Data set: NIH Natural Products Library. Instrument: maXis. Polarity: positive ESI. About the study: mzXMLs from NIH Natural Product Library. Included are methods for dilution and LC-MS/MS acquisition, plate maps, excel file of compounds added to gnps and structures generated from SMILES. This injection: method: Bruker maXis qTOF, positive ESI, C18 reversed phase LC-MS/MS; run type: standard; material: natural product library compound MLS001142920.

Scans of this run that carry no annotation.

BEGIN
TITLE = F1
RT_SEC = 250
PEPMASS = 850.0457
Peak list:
mz=166.0253 int=249
mz=206.9454 int=339
mz=377.0822 int=236
mz=479.6960 int=333
mz=554.0237 int=255
mz=610.7416 int=339
mz=635.9893 int=279
mz=682.1838 int=242
mz=808.0029 int=1000
mz=808.9666 int=224
END

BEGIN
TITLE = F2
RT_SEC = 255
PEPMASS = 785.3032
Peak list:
mz=213.1010 int=104
mz=214.1057 int=22
mz=241.0917 int=33
mz=431.2061 int=1000
mz=432.2102 int=343
mz=433.2090 int=54
END

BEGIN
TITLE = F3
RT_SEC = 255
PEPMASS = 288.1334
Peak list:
mz=142.0524 int=495
mz=146.0608 int=381
mz=158.0702 int=533
mz=160.0795 int=457
mz=172.0310 int=390
mz=174.0968 int=1000
mz=189.1112 int=495
mz=217.0959 int=609
mz=218.1389 int=428
mz=235.1159 int=419
END

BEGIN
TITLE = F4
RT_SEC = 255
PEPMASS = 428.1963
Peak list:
mz=158.0983 int=280
mz=213.0989 int=1000
mz=214.0990 int=156
mz=224.0830 int=174
mz=229.0831 int=189
mz=241.0942 int=207
mz=256.1068 int=443
mz=308.0937 int=167
mz=319.1406 int=228
mz=341.1426 int=159
END

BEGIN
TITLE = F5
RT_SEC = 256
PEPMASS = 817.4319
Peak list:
mz=191.1178 int=254
mz=192.1210 int=82
mz=219.1178 int=84
mz=234.1221 int=143
mz=246.1224 int=202
mz=288.1367 int=1000
mz=289.1385 int=161
mz=409.2262 int=687
mz=410.2231 int=163
mz=428.1895 int=53
END

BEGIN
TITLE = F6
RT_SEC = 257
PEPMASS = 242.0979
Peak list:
mz=116.9326 int=219
mz=120.0851 int=267
mz=158.0963 int=1000
mz=174.0233 int=320
mz=177.0585 int=243
mz=178.0152 int=247
mz=186.0249 int=381
mz=196.0241 int=235
mz=212.0847 int=231
mz=216.1095 int=206
END

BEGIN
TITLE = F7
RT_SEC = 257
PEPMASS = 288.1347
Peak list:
mz=113.0017 int=350
mz=116.0432 int=322
mz=117.0574 int=300
mz=126.0506 int=407
mz=131.0717 int=293
mz=158.0609 int=343
mz=158.0940 int=300
mz=217.0981 int=1000
mz=234.1221 int=671
mz=260.1325 int=314
END

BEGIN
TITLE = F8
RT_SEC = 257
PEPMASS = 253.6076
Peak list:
mz=105.0710 int=672
mz=130.0687 int=403
mz=148.0737 int=515
mz=158.0986 int=1000
mz=160.0784 int=589
mz=165.0573 int=425
mz=177.9946 int=410
mz=222.0098 int=396
mz=227.0379 int=507
mz=247.0767 int=761
END

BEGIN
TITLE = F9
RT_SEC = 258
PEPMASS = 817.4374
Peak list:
mz=122.0959 int=65
mz=191.1176 int=366
mz=192.1198 int=67
mz=219.1142 int=78
mz=234.1242 int=158
mz=246.1248 int=189
mz=288.1337 int=1000
mz=289.1371 int=323
mz=409.2236 int=748
mz=410.2278 int=352
END

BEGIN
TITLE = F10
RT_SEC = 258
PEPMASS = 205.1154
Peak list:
mz=122.0953 int=488
mz=131.0717 int=447
mz=133.0513 int=623
mz=134.0578 int=442
mz=143.0742 int=417
mz=146.0602 int=538
mz=148.0778 int=387
mz=154.0630 int=387
mz=160.0762 int=1000
mz=174.0939 int=452
END

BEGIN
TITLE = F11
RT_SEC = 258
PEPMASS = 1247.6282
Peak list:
mz=213.0975 int=87
mz=237.7723 int=100
mz=284.7622 int=66
mz=368.9801 int=68
mz=428.2071 int=76
mz=428.4490 int=65
mz=428.6858 int=65
mz=431.2055 int=1000
mz=432.2087 int=542
mz=434.1905 int=95
END

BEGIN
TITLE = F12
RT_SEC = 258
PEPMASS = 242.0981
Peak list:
mz=133.0455 int=571
mz=138.9876 int=583
mz=145.0570 int=692
mz=146.0608 int=561
mz=148.0762 int=539
mz=158.1003 int=505
mz=160.0734 int=1000
mz=178.0168 int=527
mz=189.1194 int=517
mz=214.0329 int=549
END

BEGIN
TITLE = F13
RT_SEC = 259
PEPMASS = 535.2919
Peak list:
mz=98.0654 int=404
mz=126.0924 int=699
mz=241.0858 int=743
mz=277.9352 int=397
mz=326.1454 int=625
mz=374.8451 int=375
mz=411.0503 int=346
mz=447.1733 int=360
mz=466.3807 int=397
mz=535.2845 int=1000
END

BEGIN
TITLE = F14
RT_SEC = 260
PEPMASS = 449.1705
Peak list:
mz=169.0937 int=186
mz=185.0117 int=143
mz=213.8857 int=150
mz=330.6701 int=130
mz=345.1429 int=238
mz=379.0765 int=143
mz=446.2463 int=150
mz=447.1675 int=143
mz=447.1970 int=147
mz=447.2945 int=1000
END

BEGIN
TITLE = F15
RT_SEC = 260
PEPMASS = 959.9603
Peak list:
mz=250.9286 int=472
mz=340.9663 int=426
mz=377.0858 int=1000
mz=378.0952 int=556
mz=430.8915 int=491
mz=431.2032 int=972
mz=460.0710 int=444
mz=491.2027 int=657
mz=547.8896 int=444
mz=751.4205 int=435
END

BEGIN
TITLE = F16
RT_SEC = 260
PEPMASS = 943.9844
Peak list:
mz=152.9131 int=344
mz=248.9368 int=508
mz=293.0437 int=328
mz=377.0912 int=1000
mz=387.4539 int=385
mz=431.2026 int=328
mz=432.7900 int=344
mz=449.1817 int=369
mz=536.8441 int=426
mz=943.9792 int=426
END

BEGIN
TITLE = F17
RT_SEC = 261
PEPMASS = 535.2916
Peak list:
mz=126.0889 int=1000
mz=197.0845 int=404
mz=210.1588 int=385
mz=241.0888 int=490
mz=326.1371 int=510
mz=327.1544 int=548
mz=329.3613 int=606
mz=377.0884 int=375
mz=482.0354 int=385
mz=535.2855 int=894
END

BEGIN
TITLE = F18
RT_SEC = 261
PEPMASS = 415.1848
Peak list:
mz=105.0306 int=182
mz=126.0909 int=138
mz=133.0268 int=805
mz=134.0323 int=225
mz=199.0723 int=422
mz=227.0380 int=128
mz=227.0715 int=1000
mz=228.0705 int=128
mz=245.0809 int=531
mz=246.0819 int=164
END

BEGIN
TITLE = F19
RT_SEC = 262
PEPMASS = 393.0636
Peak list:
mz=105.0316 int=124
mz=133.0266 int=1000
mz=149.0262 int=230
mz=161.0898 int=115
mz=185.0171 int=129
mz=226.0773 int=180
mz=241.2005 int=129
mz=263.0943 int=141
mz=265.0576 int=129
mz=349.0550 int=115
END

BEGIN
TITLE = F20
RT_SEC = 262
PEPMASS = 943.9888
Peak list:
mz=263.1072 int=287
mz=288.9185 int=281
mz=377.0907 int=1000
mz=378.0919 int=404
mz=399.0774 int=322
mz=412.6579 int=281
mz=683.1820 int=263
mz=744.3391 int=269
mz=794.1016 int=287
mz=803.6311 int=287
END

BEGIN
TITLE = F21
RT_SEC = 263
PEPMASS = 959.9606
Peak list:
mz=329.1229 int=333
mz=377.0907 int=1000
mz=377.8646 int=413
mz=378.1084 int=349
mz=382.9966 int=341
mz=399.0774 int=357
mz=439.8658 int=444
mz=441.7965 int=444
mz=622.9263 int=333
mz=957.9713 int=333
END

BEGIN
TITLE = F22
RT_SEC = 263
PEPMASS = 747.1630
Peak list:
mz=133.0341 int=92
mz=178.8853 int=85
mz=188.9990 int=77
mz=287.0777 int=76
mz=377.0951 int=172
mz=393.0638 int=1000
mz=394.0684 int=174
mz=424.0031 int=79
mz=440.0704 int=76
mz=559.4617 int=88
END

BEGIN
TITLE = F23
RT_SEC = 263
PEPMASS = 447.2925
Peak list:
mz=95.0702 int=768
mz=133.0306 int=715
mz=211.9602 int=1000
mz=273.1151 int=822
mz=288.0430 int=768
mz=330.1527 int=750
mz=371.0936 int=750
mz=387.1523 int=911
mz=445.1790 int=732
mz=445.2924 int=840
END

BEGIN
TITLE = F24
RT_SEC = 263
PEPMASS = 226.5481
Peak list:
mz=96.0255 int=362
mz=105.0701 int=479
mz=128.0608 int=511
mz=133.0267 int=830
mz=133.0355 int=532
mz=133.0432 int=617
mz=148.0133 int=404
mz=152.9131 int=1000
mz=156.9736 int=542
mz=169.0575 int=383
END

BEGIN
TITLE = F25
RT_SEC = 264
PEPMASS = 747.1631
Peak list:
mz=216.9120 int=193
mz=227.1340 int=161
mz=362.9226 int=182
mz=377.0896 int=507
mz=383.0785 int=208
mz=393.0651 int=1000
mz=393.8069 int=168
mz=394.0692 int=161
mz=589.0060 int=204
mz=659.1906 int=164
END

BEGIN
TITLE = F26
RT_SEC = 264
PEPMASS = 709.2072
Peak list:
mz=133.0279 int=1000
mz=135.0018 int=123
mz=147.0101 int=136
mz=226.0666 int=257
mz=227.0740 int=118
mz=355.1143 int=118
mz=357.1784 int=134
mz=377.0900 int=118
mz=384.1973 int=136
mz=629.0414 int=115
END

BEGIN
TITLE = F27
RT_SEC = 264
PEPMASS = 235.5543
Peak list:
mz=94.9810 int=586
mz=105.0293 int=336
mz=121.9967 int=308
mz=130.9305 int=240
mz=133.0257 int=1000
mz=140.0102 int=346
mz=164.0208 int=461
mz=170.0651 int=289
mz=178.0611 int=461
mz=198.9274 int=471
END

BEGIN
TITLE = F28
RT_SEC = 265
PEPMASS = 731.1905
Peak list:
mz=133.0203 int=384
mz=377.0955 int=1000
mz=377.1300 int=464
mz=378.0117 int=402
mz=456.5260 int=402
mz=470.5289 int=420
mz=518.5428 int=491
mz=538.1177 int=455
mz=544.8564 int=393
mz=729.0247 int=491
END

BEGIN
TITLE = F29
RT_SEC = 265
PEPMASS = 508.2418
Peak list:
mz=143.0846 int=172
mz=160.1114 int=440
mz=171.0821 int=108
mz=206.1178 int=602
mz=207.1178 int=135
mz=232.1006 int=288
mz=257.1281 int=524
mz=258.1340 int=192
mz=303.1353 int=1000
mz=304.1381 int=330
END

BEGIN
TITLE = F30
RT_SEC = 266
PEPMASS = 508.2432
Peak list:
mz=143.0874 int=505
mz=160.1118 int=863
mz=204.1059 int=283
mz=205.1083 int=115
mz=206.1167 int=781
mz=232.0977 int=275
mz=257.1310 int=557
mz=258.1334 int=165
mz=303.1339 int=1000
mz=304.1372 int=146
END

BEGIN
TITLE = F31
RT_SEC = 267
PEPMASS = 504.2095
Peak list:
mz=114.8969 int=187
mz=143.0864 int=580
mz=160.1135 int=548
mz=206.1189 int=717
mz=232.1000 int=459
mz=237.1406 int=191
mz=257.1293 int=346
mz=303.1367 int=731
mz=303.2086 int=230
mz=504.2122 int=1000
END

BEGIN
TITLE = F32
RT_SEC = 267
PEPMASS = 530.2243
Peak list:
mz=106.0230 int=443
mz=132.9859 int=547
mz=136.0816 int=509
mz=164.0437 int=557
mz=175.0304 int=406
mz=301.9138 int=528
mz=304.8849 int=443
mz=325.1183 int=915
mz=326.1180 int=538
mz=530.2257 int=1000
END

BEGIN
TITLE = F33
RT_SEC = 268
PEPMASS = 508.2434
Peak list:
mz=128.0647 int=398
mz=143.0830 int=305
mz=160.1114 int=319
mz=206.1162 int=1000
mz=232.0953 int=262
mz=257.1302 int=262
mz=260.1280 int=272
mz=303.1348 int=326
mz=407.1938 int=229
mz=506.2210 int=298
END

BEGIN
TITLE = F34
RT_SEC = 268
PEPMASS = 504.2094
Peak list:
mz=111.0636 int=70
mz=143.0883 int=98
mz=175.0436 int=72
mz=206.1168 int=230
mz=219.1107 int=90
mz=310.9936 int=68
mz=320.0938 int=126
mz=450.8369 int=72
mz=454.2919 int=69
mz=504.2112 int=1000
END

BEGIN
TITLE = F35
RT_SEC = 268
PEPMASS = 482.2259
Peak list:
mz=126.0902 int=245
mz=127.0942 int=166
mz=143.1219 int=213
mz=170.0476 int=162
mz=213.0860 int=386
mz=241.0851 int=1000
mz=242.0871 int=462
mz=269.0813 int=245
mz=270.0811 int=195
mz=393.9136 int=170
END

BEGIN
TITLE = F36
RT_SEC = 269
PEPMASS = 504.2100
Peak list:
mz=219.1113 int=228
mz=220.1070 int=106
mz=227.1191 int=106
mz=236.1344 int=136
mz=237.1376 int=111
mz=253.8916 int=104
mz=312.9200 int=109
mz=431.3545 int=111
mz=443.2914 int=102
mz=504.2071 int=1000
END

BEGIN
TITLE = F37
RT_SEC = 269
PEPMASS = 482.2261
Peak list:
mz=131.0831 int=377
mz=166.0459 int=500
mz=166.9139 int=443
mz=241.0838 int=1000
mz=242.0878 int=713
mz=263.8763 int=377
mz=269.0806 int=377
mz=372.0994 int=369
mz=410.1512 int=410
mz=434.2281 int=443
END

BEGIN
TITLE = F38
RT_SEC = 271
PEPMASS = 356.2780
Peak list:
mz=105.0293 int=324
mz=121.0971 int=265
mz=132.1380 int=265
mz=133.0304 int=1000
mz=156.9412 int=276
mz=191.0403 int=243
mz=241.0800 int=200
mz=246.8435 int=222
mz=282.1218 int=216
mz=304.9439 int=276
END

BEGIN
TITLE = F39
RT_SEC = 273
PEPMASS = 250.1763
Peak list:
mz=107.0872 int=511
mz=116.0647 int=456
mz=117.0768 int=556
mz=128.0617 int=1000
mz=133.0272 int=511
mz=147.1042 int=600
mz=187.1484 int=645
mz=198.1141 int=444
mz=222.0336 int=522
mz=232.1103 int=911
END

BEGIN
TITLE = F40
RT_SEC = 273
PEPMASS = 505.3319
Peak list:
mz=214.0836 int=59
mz=256.1035 int=68
mz=301.1741 int=66
mz=329.8454 int=56
mz=380.4146 int=72
mz=387.0347 int=56
mz=428.8364 int=66
mz=435.3151 int=84
mz=472.7725 int=72
mz=505.3345 int=1000
END

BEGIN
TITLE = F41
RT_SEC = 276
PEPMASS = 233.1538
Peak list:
mz=95.0810 int=580
mz=115.0513 int=832
mz=117.0725 int=738
mz=121.0304 int=691
mz=141.0697 int=972
mz=146.0753 int=607
mz=153.0662 int=1000
mz=155.0513 int=851
mz=159.1129 int=907
mz=167.0244 int=598
END

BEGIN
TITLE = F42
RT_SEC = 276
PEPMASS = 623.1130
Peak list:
mz=146.0945 int=446
mz=177.1089 int=464
mz=188.0398 int=455
mz=301.0736 int=409
mz=323.0537 int=1000
mz=429.8056 int=418
mz=502.1319 int=427
mz=553.0804 int=563
mz=565.0732 int=464
mz=610.0673 int=746
END

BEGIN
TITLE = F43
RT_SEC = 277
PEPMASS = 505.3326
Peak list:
mz=97.0248 int=86
mz=133.9563 int=79
mz=296.7454 int=147
mz=339.0104 int=75
mz=342.0110 int=92
mz=348.7913 int=73
mz=349.1742 int=98
mz=375.0420 int=77
mz=412.7432 int=83
mz=505.3368 int=1000
END

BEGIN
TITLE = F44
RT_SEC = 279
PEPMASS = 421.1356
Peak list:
mz=130.9988 int=510
mz=133.0318 int=531
mz=153.0140 int=490
mz=199.8436 int=490
mz=207.0284 int=490
mz=209.0819 int=844
mz=241.0840 int=729
mz=243.0901 int=1000
mz=321.0667 int=542
mz=421.1411 int=521
END

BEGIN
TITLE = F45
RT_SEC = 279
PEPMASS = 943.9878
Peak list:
mz=430.9908 int=292
mz=432.4879 int=298
mz=433.1722 int=1000
mz=434.1751 int=489
mz=443.1098 int=253
mz=512.1495 int=264
mz=514.1243 int=242
mz=650.9181 int=242
mz=767.3810 int=253
mz=943.9933 int=596
END

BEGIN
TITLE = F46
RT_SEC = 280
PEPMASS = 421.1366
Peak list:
mz=151.0850 int=433
mz=153.0149 int=326
mz=209.0840 int=472
mz=233.9334 int=360
mz=234.0749 int=545
mz=241.0853 int=618
mz=243.0817 int=1000
mz=320.1046 int=309
mz=329.1050 int=528
mz=421.1357 int=438
END

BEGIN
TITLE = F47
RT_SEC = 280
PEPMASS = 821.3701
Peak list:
mz=126.0920 int=44
mz=143.1174 int=48
mz=241.0869 int=1000
mz=242.0904 int=241
mz=269.0818 int=942
mz=270.0838 int=168
mz=411.1926 int=579
mz=412.1940 int=149
mz=421.1391 int=109
mz=422.1377 int=50
END

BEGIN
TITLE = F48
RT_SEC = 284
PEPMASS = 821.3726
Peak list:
mz=241.0876 int=38
mz=295.1395 int=36
mz=400.1742 int=84
mz=421.1364 int=829
mz=422.1582 int=1000
mz=423.1620 int=270
mz=424.1580 int=75
mz=424.6543 int=47
mz=455.1114 int=90
mz=456.1263 int=47
END

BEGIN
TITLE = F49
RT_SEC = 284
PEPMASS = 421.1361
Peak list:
mz=128.0695 int=706
mz=143.0934 int=375
mz=149.0613 int=375
mz=166.0222 int=394
mz=184.0267 int=612
mz=243.0861 int=400
mz=248.9614 int=419
mz=266.9756 int=363
mz=419.0933 int=363
mz=421.1385 int=1000
END

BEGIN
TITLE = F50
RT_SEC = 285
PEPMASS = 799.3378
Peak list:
mz=128.0708 int=53
mz=170.0822 int=51
mz=243.1044 int=191
mz=244.1014 int=66
mz=271.0948 int=94
mz=294.1336 int=54
mz=295.1340 int=57
mz=382.1531 int=63
mz=400.1751 int=1000
mz=401.1796 int=293
END

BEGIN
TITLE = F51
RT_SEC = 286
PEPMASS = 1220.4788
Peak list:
mz=250.1755 int=233
mz=323.1811 int=311
mz=396.8498 int=212
mz=421.1410 int=523
mz=422.1580 int=1000
mz=423.1664 int=394
mz=444.1493 int=212
mz=767.0386 int=223
mz=988.6752 int=238
mz=1068.4169 int=233
END

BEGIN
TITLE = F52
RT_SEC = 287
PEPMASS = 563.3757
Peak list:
mz=313.1910 int=53
mz=336.7711 int=50
mz=353.8683 int=50
mz=382.1284 int=49
mz=430.2802 int=63
mz=456.1134 int=54
mz=477.3187 int=51
mz=535.4199 int=58
mz=561.3336 int=55
mz=563.3761 int=1000
END

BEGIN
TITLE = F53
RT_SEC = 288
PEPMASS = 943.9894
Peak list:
mz=120.0350 int=412
mz=146.0993 int=608
mz=246.1249 int=402
mz=250.1770 int=431
mz=498.4993 int=422
mz=510.0841 int=363
mz=713.4597 int=412
mz=771.7097 int=373
mz=789.9961 int=373
mz=943.9755 int=1000
END

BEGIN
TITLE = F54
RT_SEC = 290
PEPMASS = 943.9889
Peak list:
mz=158.9674 int=346
mz=251.1873 int=423
mz=397.3658 int=414
mz=556.0213 int=423
mz=564.9977 int=442
mz=577.1165 int=317
mz=706.0788 int=404
mz=706.1581 int=442
mz=922.3339 int=394
mz=943.9843 int=1000
END

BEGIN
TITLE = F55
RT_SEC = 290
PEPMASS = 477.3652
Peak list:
mz=118.9168 int=121
mz=171.1004 int=145
mz=196.8890 int=107
mz=200.0519 int=139
mz=217.1232 int=136
mz=250.1768 int=1000
mz=250.8593 int=153
mz=251.1839 int=370
mz=359.2579 int=156
mz=438.1146 int=121
END

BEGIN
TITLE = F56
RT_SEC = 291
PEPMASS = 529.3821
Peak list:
mz=123.1139 int=398
mz=140.1492 int=1000
mz=250.1776 int=611
mz=297.2701 int=370
mz=299.0676 int=361
mz=338.8858 int=352
mz=460.4383 int=435
mz=464.3930 int=481
mz=509.1541 int=454
mz=529.3830 int=769
END

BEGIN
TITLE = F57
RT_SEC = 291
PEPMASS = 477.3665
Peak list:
mz=132.9836 int=117
mz=169.0188 int=104
mz=245.9251 int=133
mz=250.1785 int=1000
mz=251.1784 int=133
mz=252.1819 int=110
mz=255.0600 int=100
mz=302.9904 int=97
mz=305.1248 int=123
mz=401.1319 int=91
END

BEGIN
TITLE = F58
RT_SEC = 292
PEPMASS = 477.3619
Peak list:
mz=182.9357 int=225
mz=209.0983 int=182
mz=221.1506 int=278
mz=250.1803 int=1000
mz=252.1976 int=283
mz=322.1980 int=241
mz=336.0592 int=241
mz=350.4023 int=203
mz=374.9838 int=251
mz=412.2375 int=198
END

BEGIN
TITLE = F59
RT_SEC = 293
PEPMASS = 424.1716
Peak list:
mz=113.0673 int=296
mz=176.8070 int=370
mz=213.0845 int=343
mz=226.9090 int=315
mz=241.0858 int=1000
mz=255.1102 int=463
mz=269.0807 int=704
mz=340.1324 int=361
mz=344.8767 int=435
mz=379.1230 int=370
END

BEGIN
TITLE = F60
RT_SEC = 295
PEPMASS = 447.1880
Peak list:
mz=226.9571 int=262
mz=254.8884 int=315
mz=299.1123 int=381
mz=302.1561 int=280
mz=338.8821 int=226
mz=344.9250 int=250
mz=367.1475 int=268
mz=374.9301 int=274
mz=409.1521 int=232
mz=447.1828 int=1000
END

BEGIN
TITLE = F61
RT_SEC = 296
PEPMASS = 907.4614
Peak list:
mz=165.0165 int=176
mz=171.0275 int=218
mz=226.9541 int=164
mz=322.9274 int=172
mz=495.1809 int=183
mz=545.9302 int=206
mz=567.0955 int=179
mz=684.3898 int=214
mz=761.4216 int=187
mz=907.4641 int=1000
END

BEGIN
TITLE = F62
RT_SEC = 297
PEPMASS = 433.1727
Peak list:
mz=133.0961 int=354
mz=159.1130 int=457
mz=261.1063 int=379
mz=269.1966 int=431
mz=287.0002 int=457
mz=321.6803 int=448
mz=327.1832 int=414
mz=347.1686 int=431
mz=357.0543 int=362
mz=433.1759 int=1000
END

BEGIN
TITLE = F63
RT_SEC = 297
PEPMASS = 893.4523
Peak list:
mz=350.0188 int=273
mz=354.9251 int=260
mz=359.0428 int=234
mz=481.1540 int=286
mz=600.7927 int=227
mz=652.1678 int=247
mz=747.3941 int=227
mz=764.9790 int=240
mz=767.7008 int=247
mz=893.4564 int=1000
END

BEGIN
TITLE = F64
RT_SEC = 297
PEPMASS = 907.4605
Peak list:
mz=107.9603 int=298
mz=439.1441 int=322
mz=522.8574 int=339
mz=567.1949 int=479
mz=651.6952 int=380
mz=658.7411 int=347
mz=670.8467 int=413
mz=677.0264 int=314
mz=844.6992 int=413
mz=907.4683 int=1000
END

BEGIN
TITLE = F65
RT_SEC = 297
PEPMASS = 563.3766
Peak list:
mz=216.1681 int=272
mz=289.1487 int=294
mz=301.1466 int=287
mz=306.1722 int=346
mz=331.0576 int=331
mz=345.8275 int=302
mz=394.8187 int=287
mz=494.6052 int=302
mz=561.3591 int=441
mz=563.3690 int=1000
END

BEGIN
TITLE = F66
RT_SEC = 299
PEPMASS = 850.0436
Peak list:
mz=107.9664 int=413
mz=373.1783 int=587
mz=433.1873 int=457
mz=451.9572 int=489
mz=463.9167 int=424
mz=550.3379 int=424
mz=686.3068 int=620
mz=719.6555 int=446
mz=807.9983 int=1000
mz=808.9886 int=478
END

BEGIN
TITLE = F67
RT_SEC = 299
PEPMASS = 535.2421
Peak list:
mz=115.9553 int=320
mz=153.0041 int=443
mz=160.1116 int=701
mz=206.1162 int=722
mz=207.1218 int=381
mz=214.1263 int=309
mz=219.0997 int=639
mz=231.1009 int=1000
mz=288.1225 int=521
mz=330.1414 int=392
END

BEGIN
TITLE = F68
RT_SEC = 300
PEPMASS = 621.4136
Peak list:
mz=117.0919 int=260
mz=124.1141 int=164
mz=155.0618 int=160
mz=227.0919 int=172
mz=227.1159 int=179
mz=280.9129 int=179
mz=315.0995 int=168
mz=506.6644 int=183
mz=557.3264 int=172
mz=621.4229 int=1000
END

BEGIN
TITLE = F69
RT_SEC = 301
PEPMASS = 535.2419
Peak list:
mz=120.8891 int=441
mz=160.1119 int=463
mz=206.1179 int=1000
mz=231.1022 int=772
mz=232.1043 int=794
mz=259.0973 int=721
mz=260.1244 int=610
mz=269.0453 int=507
mz=271.0621 int=522
mz=330.1398 int=691
END

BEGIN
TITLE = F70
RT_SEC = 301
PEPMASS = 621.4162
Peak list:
mz=199.0958 int=58
mz=286.1208 int=62
mz=319.0441 int=81
mz=340.1288 int=76
mz=408.8984 int=73
mz=458.2158 int=73
mz=472.3399 int=59
mz=488.3268 int=62
mz=573.8837 int=79
mz=621.4193 int=1000
END

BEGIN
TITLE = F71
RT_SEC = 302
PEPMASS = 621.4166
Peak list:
mz=262.1654 int=23
mz=273.1730 int=25
mz=371.2585 int=23
mz=415.7974 int=23
mz=430.2926 int=24
mz=487.3197 int=27
mz=502.0045 int=28
mz=518.5291 int=23
mz=566.1904 int=27
mz=621.4174 int=1000
END

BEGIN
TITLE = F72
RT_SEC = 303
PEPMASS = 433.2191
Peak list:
mz=112.9975 int=946
mz=126.0887 int=801
mz=215.1169 int=818
mz=326.9024 int=691
mz=340.8707 int=873
mz=352.0847 int=982
mz=362.4298 int=982
mz=363.1387 int=801
mz=380.8962 int=1000
mz=431.2014 int=691
END

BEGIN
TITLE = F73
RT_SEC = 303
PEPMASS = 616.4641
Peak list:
mz=97.9878 int=721
mz=105.0987 int=688
mz=117.0962 int=623
mz=118.0912 int=803
mz=229.0096 int=623
mz=359.9296 int=1000
mz=363.9319 int=623
mz=511.0644 int=721
mz=519.2318 int=688
mz=557.2842 int=836
END

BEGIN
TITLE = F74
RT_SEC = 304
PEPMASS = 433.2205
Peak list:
mz=172.1015 int=205
mz=214.0721 int=214
mz=215.1174 int=510
mz=235.1037 int=233
mz=283.0620 int=214
mz=290.8773 int=252
mz=302.0107 int=209
mz=309.0976 int=200
mz=327.0932 int=219
mz=433.2190 int=1000
END

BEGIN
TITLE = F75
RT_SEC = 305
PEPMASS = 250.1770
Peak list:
mz=105.8857 int=489
mz=106.0640 int=362
mz=114.9652 int=479
mz=122.0297 int=627
mz=135.0992 int=521
mz=138.0600 int=404
mz=150.0574 int=1000
mz=178.0452 int=394
mz=196.0577 int=564
mz=224.0639 int=511
END

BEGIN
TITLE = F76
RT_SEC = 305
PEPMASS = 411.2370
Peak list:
mz=122.0973 int=694
mz=123.0984 int=347
mz=127.0516 int=512
mz=141.0626 int=364
mz=158.0928 int=463
mz=189.0839 int=405
mz=213.0940 int=604
mz=219.1124 int=645
mz=241.0839 int=1000
mz=242.0915 int=364
END

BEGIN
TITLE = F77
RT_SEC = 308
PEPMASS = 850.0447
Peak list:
mz=220.9378 int=287
mz=288.2020 int=263
mz=311.8824 int=317
mz=328.9426 int=323
mz=365.1558 int=240
mz=451.9492 int=299
mz=498.8862 int=216
mz=567.4465 int=240
mz=585.7697 int=263
mz=808.0052 int=1000
END

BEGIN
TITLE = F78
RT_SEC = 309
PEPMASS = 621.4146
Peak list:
mz=140.0691 int=173
mz=191.0871 int=173
mz=257.0601 int=198
mz=298.0152 int=170
mz=371.6537 int=180
mz=418.2198 int=173
mz=436.4082 int=170
mz=611.3518 int=173
mz=619.3953 int=272
mz=621.4171 int=1000
END

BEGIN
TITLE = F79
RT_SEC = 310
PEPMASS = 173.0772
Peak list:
mz=120.9438 int=468
mz=128.0615 int=1000
mz=145.0811 int=383
mz=159.0954 int=383
END

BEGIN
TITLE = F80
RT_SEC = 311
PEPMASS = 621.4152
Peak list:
mz=138.0016 int=444
mz=199.0959 int=626
mz=217.0733 int=444
mz=329.1736 int=485
mz=334.8055 int=495
mz=348.1893 int=455
mz=495.8943 int=444
mz=612.4892 int=455
mz=619.3983 int=586
mz=621.4106 int=1000
END

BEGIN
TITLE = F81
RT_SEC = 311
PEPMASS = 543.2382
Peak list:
mz=107.0481 int=300
mz=135.0851 int=182
mz=137.0602 int=1000
mz=153.9733 int=198
mz=210.1012 int=174
mz=225.8610 int=174
mz=247.9456 int=194
mz=321.9196 int=174
mz=423.2045 int=178
mz=433.4805 int=194
END

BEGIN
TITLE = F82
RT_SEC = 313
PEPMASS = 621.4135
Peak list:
mz=215.0402 int=428
mz=227.0983 int=352
mz=251.0645 int=352
mz=286.8994 int=362
mz=436.9659 int=400
mz=520.0718 int=448
mz=563.1121 int=457
mz=563.3625 int=419
mz=619.3974 int=829
mz=621.4066 int=1000
END

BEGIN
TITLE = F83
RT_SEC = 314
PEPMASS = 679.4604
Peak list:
mz=129.9418 int=114
mz=159.1182 int=116
mz=184.9091 int=97
mz=208.0408 int=107
mz=521.2163 int=90
mz=524.2515 int=102
mz=546.8938 int=95
mz=577.0596 int=95
mz=616.3576 int=95
mz=679.4647 int=1000
END

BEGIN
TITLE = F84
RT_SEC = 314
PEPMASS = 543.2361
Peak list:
mz=137.0576 int=1000
mz=138.0555 int=285
mz=166.0358 int=285
mz=326.9388 int=335
mz=329.8640 int=316
mz=387.1019 int=291
mz=389.3922 int=374
mz=395.4838 int=297
mz=413.9250 int=304
mz=419.1692 int=297
END

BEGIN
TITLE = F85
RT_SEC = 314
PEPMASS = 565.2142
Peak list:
mz=167.0787 int=259
mz=334.9333 int=247
mz=375.7556 int=271
mz=383.9404 int=376
mz=431.1813 int=253
mz=437.0700 int=278
mz=438.9736 int=265
mz=479.2390 int=296
mz=533.1113 int=296
mz=563.3751 int=1000
END

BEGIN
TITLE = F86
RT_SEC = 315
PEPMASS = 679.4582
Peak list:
mz=124.0810 int=49
mz=355.9348 int=42
mz=408.7781 int=44
mz=436.9659 int=75
mz=500.1141 int=43
mz=570.2997 int=50
mz=579.1801 int=41
mz=580.8092 int=42
mz=619.1079 int=42
mz=679.4645 int=1000
END

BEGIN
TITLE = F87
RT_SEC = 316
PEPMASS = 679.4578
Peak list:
mz=158.9626 int=37
mz=177.1119 int=39
mz=247.0285 int=44
mz=263.0625 int=49
mz=359.0396 int=38
mz=384.7209 int=40
mz=417.7729 int=40
mz=441.9856 int=36
mz=568.9890 int=41
mz=679.4597 int=1000
END

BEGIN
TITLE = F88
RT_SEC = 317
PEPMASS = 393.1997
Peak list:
mz=101.0344 int=672
mz=131.9300 int=256
mz=143.0827 int=1000
mz=144.0805 int=183
mz=149.0251 int=168
mz=185.1290 int=500
mz=209.0763 int=294
mz=265.1002 int=168
mz=308.1451 int=263
mz=323.2356 int=172
END

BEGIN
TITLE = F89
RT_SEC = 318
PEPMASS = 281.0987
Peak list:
mz=103.0561 int=539
mz=148.1952 int=588
mz=156.0948 int=618
mz=163.0690 int=1000
mz=173.0928 int=549
mz=174.0394 int=637
mz=195.0837 int=549
mz=205.0161 int=706
mz=219.1340 int=529
mz=249.2544 int=579
END

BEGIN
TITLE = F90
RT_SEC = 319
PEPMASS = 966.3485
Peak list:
mz=263.0688 int=636
mz=485.1523 int=291
mz=486.1940 int=954
mz=502.1590 int=380
mz=503.1612 int=388
mz=508.1712 int=527
mz=520.1624 int=1000
mz=521.1711 int=415
mz=734.7567 int=345
mz=966.3395 int=481
END

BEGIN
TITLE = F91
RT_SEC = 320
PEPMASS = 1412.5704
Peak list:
mz=246.1062 int=147
mz=486.1884 int=1000
mz=487.1902 int=700
mz=508.1717 int=150
mz=566.1260 int=167
mz=711.5846 int=167
mz=950.3776 int=147
mz=966.0527 int=163
mz=987.3573 int=237
mz=1288.5601 int=150
END

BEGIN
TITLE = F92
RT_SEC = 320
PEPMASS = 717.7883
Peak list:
mz=147.1116 int=469
mz=171.0458 int=500
mz=187.0914 int=562
mz=202.1292 int=510
mz=232.1135 int=479
mz=486.1973 int=1000
mz=487.1991 int=833
mz=520.1516 int=500
mz=574.4612 int=542
mz=604.5112 int=531
END

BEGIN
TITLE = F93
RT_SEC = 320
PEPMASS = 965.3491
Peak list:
mz=339.0800 int=547
mz=464.2093 int=670
mz=465.2041 int=519
mz=485.1695 int=557
mz=486.1830 int=688
mz=487.2014 int=594
mz=502.1530 int=632
mz=508.1783 int=604
mz=520.1562 int=858
mz=965.3569 int=1000
END

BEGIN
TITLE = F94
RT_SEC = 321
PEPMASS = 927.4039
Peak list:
mz=201.1176 int=329
mz=375.9909 int=348
mz=380.8616 int=342
mz=438.1858 int=304
mz=464.2127 int=1000
mz=465.2028 int=677
mz=565.9661 int=522
mz=738.1733 int=323
mz=922.9966 int=397
mz=924.0092 int=578
END

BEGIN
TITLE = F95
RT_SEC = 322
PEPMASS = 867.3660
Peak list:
mz=253.1216 int=63
mz=267.1714 int=63
mz=277.2125 int=67
mz=402.0094 int=67
mz=437.1928 int=108
mz=446.0280 int=93
mz=453.1678 int=1000
mz=454.1702 int=492
mz=455.1618 int=288
mz=669.0850 int=66
END

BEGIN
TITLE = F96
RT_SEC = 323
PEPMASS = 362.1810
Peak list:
mz=117.0683 int=384
mz=128.0639 int=1000
mz=143.0877 int=465
mz=155.0817 int=364
mz=158.1003 int=384
mz=160.1113 int=707
mz=161.0167 int=414
mz=182.0780 int=434
mz=201.1146 int=586
mz=224.9377 int=465
END

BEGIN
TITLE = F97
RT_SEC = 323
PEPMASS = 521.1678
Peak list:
mz=162.8707 int=553
mz=193.9288 int=408
mz=204.1746 int=398
mz=215.0138 int=437
mz=229.9263 int=573
mz=376.9252 int=466
mz=386.0724 int=408
mz=391.1258 int=476
mz=422.9057 int=427
mz=437.1916 int=1000
END

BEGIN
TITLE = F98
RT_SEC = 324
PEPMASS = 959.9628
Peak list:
mz=328.9462 int=380
mz=391.0826 int=380
mz=437.1928 int=1000
mz=480.4900 int=430
mz=490.3256 int=370
mz=501.1292 int=420
mz=554.8300 int=380
mz=685.2598 int=570
mz=688.8752 int=410
mz=759.5612 int=380
END

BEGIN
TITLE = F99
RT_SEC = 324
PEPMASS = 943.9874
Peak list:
mz=170.1515 int=568
mz=350.8946 int=484
mz=437.1736 int=463
mz=498.8062 int=495
mz=540.0264 int=610
mz=562.8049 int=537
mz=614.8807 int=526
mz=729.1002 int=505
mz=751.1209 int=568
mz=943.9973 int=1000
END

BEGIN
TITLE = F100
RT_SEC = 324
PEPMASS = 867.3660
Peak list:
mz=248.0115 int=118
mz=279.2277 int=177
mz=289.2470 int=115
mz=453.1674 int=1000
mz=454.1731 int=328
mz=455.1634 int=155
mz=486.9818 int=124
mz=523.9687 int=111
mz=725.1234 int=111
mz=864.5051 int=115
END

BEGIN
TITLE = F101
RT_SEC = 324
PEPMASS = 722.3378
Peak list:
mz=128.0650 int=692
mz=143.0847 int=545
mz=160.1130 int=419
mz=206.1194 int=348
mz=231.1013 int=500
mz=240.9195 int=318
mz=259.1012 int=298
mz=260.1313 int=298
mz=276.1254 int=348
mz=418.1996 int=1000
END

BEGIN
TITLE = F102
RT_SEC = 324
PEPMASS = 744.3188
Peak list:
mz=244.9617 int=372
mz=300.1460 int=324
mz=429.1830 int=392
mz=437.1876 int=541
mz=443.9162 int=297
mz=484.2022 int=297
mz=538.1456 int=318
mz=666.9401 int=297
mz=713.3962 int=297
mz=744.3293 int=1000
END

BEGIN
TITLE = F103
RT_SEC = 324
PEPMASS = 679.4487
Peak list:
mz=135.0019 int=366
mz=146.0898 int=439
mz=158.9800 int=374
mz=253.0424 int=333
mz=336.8700 int=333
mz=479.2343 int=439
mz=524.1418 int=342
mz=559.0950 int=390
mz=677.1769 int=333
mz=677.4455 int=1000
END

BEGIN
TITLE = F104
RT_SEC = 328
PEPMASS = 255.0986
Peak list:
mz=121.0261 int=750
mz=133.0315 int=546
mz=142.0739 int=491
mz=152.0604 int=629
mz=165.0697 int=694
mz=173.8766 int=500
mz=181.0640 int=981
mz=188.0728 int=519
mz=198.9248 int=1000
mz=227.1253 int=509
END

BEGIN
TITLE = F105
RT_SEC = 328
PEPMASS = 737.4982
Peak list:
mz=297.0165 int=57
mz=440.8396 int=69
mz=469.9514 int=76
mz=493.1417 int=57
mz=565.1118 int=57
mz=587.3270 int=57
mz=607.3630 int=62
mz=677.1669 int=57
mz=735.0242 int=60
mz=737.5060 int=1000
END

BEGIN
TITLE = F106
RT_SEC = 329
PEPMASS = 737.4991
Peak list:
mz=342.9209 int=63
mz=380.0541 int=52
mz=422.2635 int=74
mz=437.1364 int=59
mz=437.1947 int=49
mz=461.2589 int=56
mz=495.1369 int=53
mz=503.9001 int=48
mz=522.0298 int=50
mz=737.4998 int=1000
END

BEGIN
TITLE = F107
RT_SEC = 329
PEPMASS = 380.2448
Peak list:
mz=101.9518 int=845
mz=103.8618 int=931
mz=127.0001 int=741
mz=173.0822 int=1000
mz=175.1280 int=776
mz=183.1109 int=811
mz=225.1677 int=896
mz=332.2249 int=638
mz=356.2202 int=604
mz=377.1805 int=707
END

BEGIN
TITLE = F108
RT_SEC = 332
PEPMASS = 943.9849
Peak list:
mz=135.0042 int=145
mz=160.1105 int=216
mz=187.0983 int=491
mz=188.1023 int=165
mz=204.1022 int=190
mz=206.1190 int=280
mz=231.1033 int=209
mz=418.1981 int=220
mz=464.2095 int=1000
mz=465.2125 int=427
END

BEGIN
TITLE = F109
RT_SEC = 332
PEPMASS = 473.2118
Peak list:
mz=143.0866 int=732
mz=158.0947 int=642
mz=187.1006 int=1000
mz=188.1068 int=577
mz=201.1118 int=829
mz=218.1169 int=992
mz=231.0986 int=634
mz=259.0988 int=732
mz=419.1974 int=561
mz=464.1996 int=553
END

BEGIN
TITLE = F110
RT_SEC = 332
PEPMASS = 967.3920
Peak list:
mz=120.0089 int=347
mz=132.9906 int=408
mz=171.0432 int=367
mz=407.8810 int=265
mz=420.8535 int=299
mz=461.2065 int=313
mz=593.2017 int=259
mz=635.7537 int=265
mz=710.1571 int=279
mz=967.4003 int=1000
END

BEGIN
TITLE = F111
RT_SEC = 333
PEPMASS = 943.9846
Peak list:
mz=143.0830 int=283
mz=231.1042 int=187
mz=259.0851 int=305
mz=326.2336 int=199
mz=418.2030 int=232
mz=464.2101 int=1000
mz=465.2085 int=289
mz=466.2047 int=286
mz=482.2322 int=238
mz=943.9766 int=193
END

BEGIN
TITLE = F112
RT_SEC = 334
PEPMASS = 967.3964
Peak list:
mz=128.9566 int=411
mz=412.0519 int=420
mz=437.1778 int=357
mz=439.2151 int=393
mz=566.4085 int=348
mz=616.9996 int=375
mz=693.1234 int=375
mz=757.3958 int=366
mz=828.1735 int=411
mz=967.4055 int=1000
END

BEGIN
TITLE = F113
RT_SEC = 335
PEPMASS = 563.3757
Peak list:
mz=128.9567 int=285
mz=134.9996 int=246
mz=158.9650 int=313
mz=239.9073 int=246
mz=250.1790 int=229
mz=255.0601 int=291
mz=263.1688 int=291
mz=448.3008 int=224
mz=462.7390 int=262
mz=563.3787 int=1000
END

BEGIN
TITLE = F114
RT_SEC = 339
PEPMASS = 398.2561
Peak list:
mz=169.0549 int=411
mz=174.0627 int=327
mz=175.1463 int=374
mz=185.1308 int=327
mz=247.1250 int=411
mz=262.1492 int=794
mz=277.1691 int=1000
mz=278.1708 int=355
mz=283.2729 int=374
mz=287.8504 int=336
END

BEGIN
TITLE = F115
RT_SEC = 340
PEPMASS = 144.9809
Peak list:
mz=103.9571 int=1000
mz=120.7447 int=41
mz=131.4935 int=285
mz=131.6488 int=268
mz=131.9596 int=374
END

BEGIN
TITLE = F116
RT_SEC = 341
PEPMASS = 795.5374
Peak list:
mz=158.9633 int=114
mz=258.1558 int=81
mz=260.9583 int=79
mz=417.1704 int=79
mz=488.9689 int=84
mz=530.0225 int=101
mz=543.1157 int=77
mz=557.4160 int=86
mz=760.6309 int=99
mz=795.5446 int=1000
END

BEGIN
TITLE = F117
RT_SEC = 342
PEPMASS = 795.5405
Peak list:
mz=197.0762 int=107
mz=199.1099 int=131
mz=267.0868 int=145
mz=459.8705 int=112
mz=460.8740 int=112
mz=589.0303 int=129
mz=652.8492 int=140
mz=682.8547 int=118
mz=793.1993 int=112
mz=795.5405 int=1000
END

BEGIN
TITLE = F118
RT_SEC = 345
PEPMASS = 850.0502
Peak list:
mz=123.1095 int=287
mz=128.9522 int=305
mz=228.1342 int=293
mz=354.8916 int=281
mz=361.0409 int=281
mz=407.0093 int=224
mz=463.2231 int=305
mz=508.9254 int=253
mz=586.8252 int=259
mz=808.0125 int=1000
END
